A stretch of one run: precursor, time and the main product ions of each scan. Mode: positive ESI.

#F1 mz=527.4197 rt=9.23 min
- intense [50-100%]: 158.968; 201.132; 226.943; 250.873; 256.965; 262.153; 275.166; 286.711; 320.871; 327.011; 389.825; 493.837; 525.087; 525.413
- moderate [10-50%]: 409.366; 440.360; 524.859; 525.451

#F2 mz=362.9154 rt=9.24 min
- intense [50-100%]: 158.965; 226.953
- moderate [10-50%]: 201.220; 221.146; 226.185; 227.958; 277.293; 286.203; 291.959; 294.956; 317.068; 318.949; 322.285; 355.249; 360.335; 361.219; 361.272; 361.337

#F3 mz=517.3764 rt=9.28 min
- intense [50-100%]: 517.383
- moderate [10-50%]: 128.949; 226.934; 233.118; 234.114; 243.948; 323.011; 379.225; 515.390
- faint [0-10%]: 196.142; 261.172; 265.925; 338.096; 473.259; 474.385; 496.703; 514.374; 515.348

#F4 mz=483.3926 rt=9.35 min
- intense [50-100%]: 483.399
- moderate [10-50%]: 213.046; 215.055; 226.933; 287.193; 313.205; 326.298; 417.252; 481.343; 481.381
- faint [0-10%]: 212.251; 346.246; 391.193; 392.075; 438.706; 441.294; 481.254; 481.577

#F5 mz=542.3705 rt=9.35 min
- intense [50-100%]: 542.379
- moderate [10-50%]: 132.991; 134.963; 200.949; 215.148; 281.270; 305.177; 404.907; 473.903; 499.873; 508.355; 539.300; 539.396; 539.906; 540.364; 540.409; 540.531; 540.845

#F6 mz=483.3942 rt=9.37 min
- intense [50-100%]: 166.861; 283.974; 372.176; 387.944; 413.257; 430.913; 441.295; 442.308; 481.380
- moderate [10-50%]: 283.163; 343.157; 362.938; 468.115; 481.451; 481.486

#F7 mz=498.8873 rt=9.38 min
- intense [50-100%]: 226.952
- moderate [10-50%]: 124.921; 139.064; 158.955; 226.871; 227.961; 294.938; 362.928; 382.125; 430.900; 463.326
- faint [0-10%]: 166.103; 432.907; 457.156; 478.403; 492.249; 496.440; 497.376

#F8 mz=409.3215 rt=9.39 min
- intense [50-100%]: 409.327
- moderate [10-50%]: 313.671; 348.075; 370.979; 396.859
- faint [0-10%]: 187.885; 221.184; 246.791; 274.176; 299.306; 301.268; 304.903; 341.000; 378.140; 397.656; 401.767; 407.226; 407.367

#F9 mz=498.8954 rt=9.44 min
- intense [50-100%]: 226.954
- moderate [10-50%]: 158.964; 227.960; 249.182; 253.131; 266.278; 294.934; 320.864; 341.268; 362.138; 370.810; 399.997; 455.328; 456.029; 457.343; 464.239; 495.580; 497.314

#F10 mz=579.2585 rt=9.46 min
- intense [50-100%]: 164.919; 210.922; 576.494
- moderate [10-50%]: 141.063; 233.222; 243.932; 269.244; 272.024; 353.745; 425.287; 507.112; 553.391; 562.563; 576.383; 576.686; 576.877; 577.362; 577.395

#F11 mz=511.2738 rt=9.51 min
- intense [50-100%]: 142.940
- moderate [10-50%]: 142.844; 147.124; 226.955; 264.924; 315.818; 490.462; 508.335; 508.390; 508.912; 509.361
- faint [0-10%]: 143.108; 144.936; 430.917; 445.339; 453.783; 509.325; 509.460

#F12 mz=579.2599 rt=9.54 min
- intense [50-100%]: 164.920
- moderate [10-50%]: 144.945; 166.913; 177.163; 182.930; 210.924; 226.949; 335.225; 365.129; 370.350; 442.852; 468.016; 511.271; 514.368; 576.577; 576.706; 577.400; 577.468

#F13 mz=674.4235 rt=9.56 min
- intense [50-100%]: 640.445; 640.948; 671.510; 672.506
- moderate [10-50%]: 84.934; 164.925; 296.057; 369.352; 438.495; 535.901; 549.444; 591.392; 637.433; 639.431; 641.951; 670.617; 672.149; 672.453

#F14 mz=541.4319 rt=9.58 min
- intense [50-100%]: 211.035; 226.945; 268.958; 283.254; 313.216; 336.929; 362.878; 425.390; 459.355; 471.295; 535.486; 538.413; 538.798; 539.433
- moderate [10-50%]: 269.235; 465.119; 469.387; 520.504

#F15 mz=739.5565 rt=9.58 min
- intense [50-100%]: 739.566
- moderate [10-50%]: 226.953; 434.229; 441.325; 444.676; 499.883; 669.442; 706.983; 721.367; 726.455; 726.728; 735.817; 736.490; 737.018; 737.061; 737.488; 737.535; 738.006

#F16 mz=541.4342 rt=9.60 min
- intense [50-100%]: 541.440
- moderate [10-50%]: 135.000; 200.956; 268.967; 270.988; 283.257; 336.933; 339.077; 406.219; 432.037; 469.378; 518.335; 523.796; 524.416; 535.798; 538.380; 538.728; 539.422

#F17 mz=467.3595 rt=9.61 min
- intense [50-100%]: 162.006; 218.913; 226.158; 226.946; 276.895; 332.817; 393.345; 416.663; 451.531; 457.254; 465.101; 465.155; 465.316; 465.389
- moderate [10-50%]: 385.185; 431.880; 460.016

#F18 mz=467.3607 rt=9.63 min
- intense [50-100%]: 467.366
- moderate [10-50%]: 313.205; 318.042; 448.048; 464.003; 464.354; 465.148; 465.388; 465.496
- faint [0-10%]: 195.056; 242.923; 406.238; 430.920; 465.221

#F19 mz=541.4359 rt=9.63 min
- intense [50-100%]: 336.914; 404.928; 508.368; 538.367; 538.866; 539.397; 539.432
- moderate [10-50%]: 200.951; 201.053; 226.942; 365.140; 406.945; 430.933; 475.147; 526.705; 537.107; 538.270; 538.455

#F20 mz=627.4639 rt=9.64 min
- intense [50-100%]: 214.157; 216.918; 226.953; 297.284; 300.901; 311.281; 601.769; 614.200; 624.633; 625.064; 625.478; 625.928
- moderate [10-50%]: 135.000; 265.129; 594.419; 624.535; 624.955; 625.332

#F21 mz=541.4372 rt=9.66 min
- intense [50-100%]: 541.434
- moderate [10-50%]: 138.935; 226.949; 268.971; 269.959; 280.848; 336.935; 476.330; 481.181; 500.770; 504.317; 506.389; 537.889; 538.369; 538.870; 539.385; 539.419; 539.876

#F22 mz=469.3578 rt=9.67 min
- intense [50-100%]: 467.375
- moderate [10-50%]: 81.086; 226.949; 263.115; 385.179; 399.270; 467.101

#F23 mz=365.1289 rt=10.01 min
- intense [50-100%]: 158.963; 244.103; 361.961; 362.241

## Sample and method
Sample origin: Homo sapiens
Instrument: maXis
Preparation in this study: Moist swabs (50% ethanol), extracted in ethanol-water (1:1); reverse-phase C18 LC, ESI positive, Bruker maXis Impact MS/MS.
Study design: Skin swabs from many body sites of two healthy volunteers were analysed by LC-MS/MS to map the molecular composition of the skin surface in 3D. Beauty products used by the subjects and blanks are also included.
Sample: clinical group: healthy; method: electrospray ionization (positive), C18 reverse phase, maXis Impact; extract: ethanol-water (1:1); material: skin swab
Data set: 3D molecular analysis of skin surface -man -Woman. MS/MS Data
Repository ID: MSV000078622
